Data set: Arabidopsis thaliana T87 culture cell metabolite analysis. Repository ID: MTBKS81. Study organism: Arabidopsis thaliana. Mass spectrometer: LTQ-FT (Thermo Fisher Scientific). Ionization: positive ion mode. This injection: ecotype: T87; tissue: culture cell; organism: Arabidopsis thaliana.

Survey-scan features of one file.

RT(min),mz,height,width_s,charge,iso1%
46.02,516.326,7.0e4,16,-,-
46.05,1011.626,9.1e4,8,1,60
46.07,1051.617,7.0e5,12,1,61
46.07,1046.662,4.2e5,11,1,56
46.07,497.312,3.5e5,14,1,29
46.07,353.269,1.3e5,14,-,-
46.07,1051.574,8.9e4,12,1,58
46.07,525.809,8.1e4,12,2,60
46.07,532.337,7.5e4,17,-,-
46.08,1029.637,2.8e5,10,1,67
46.08,1046.619,5.5e4,12,1,56
46.10,537.304,3.0e5,18,1,34
46.10,515.322,2.6e5,14,-,-
46.10,560.380,6.0e4,9,-,-
46.11,532.349,5.7e5,15,1,27
46.73,532.337,5.8e4,6,1,31
46.76,532.349,4.3e5,13,1,30
46.76,537.304,2.9e5,15,1,30
46.76,353.269,7.5e4,11,1,26
46.78,515.322,2.5e5,13,1,32
46.78,1046.662,2.3e5,10,1,67
46.78,1051.574,6.0e4,11,1,56
46.79,1051.617,4.7e5,11,1,57
46.79,1029.637,1.1e5,8,1,65
49.26,534.365,1.6e5,13,1,31
49.26,539.320,1.4e5,14,1,29
49.28,1055.649,9.4e4,9,1,56
49.98,539.320,7.0e4,5,1,31
49.98,534.365,5.9e4,5,1,28
50.10,738.153,3.3e5,5,1,28
50.10,1080.270,1.1e5,5,1,51
50.13,381.080,1.6e5,12,1,13
50.13,723.197,1.2e5,5,1,28
50.13,1065.314,5.9e4,4,1,43
50.16,704.215,8.9e4,6,2,56
50.19,533.156,7.1e4,10,2,40
50.24,759.165,5.7e4,10,1,28
50.25,427.077,6.9e4,13,1,12
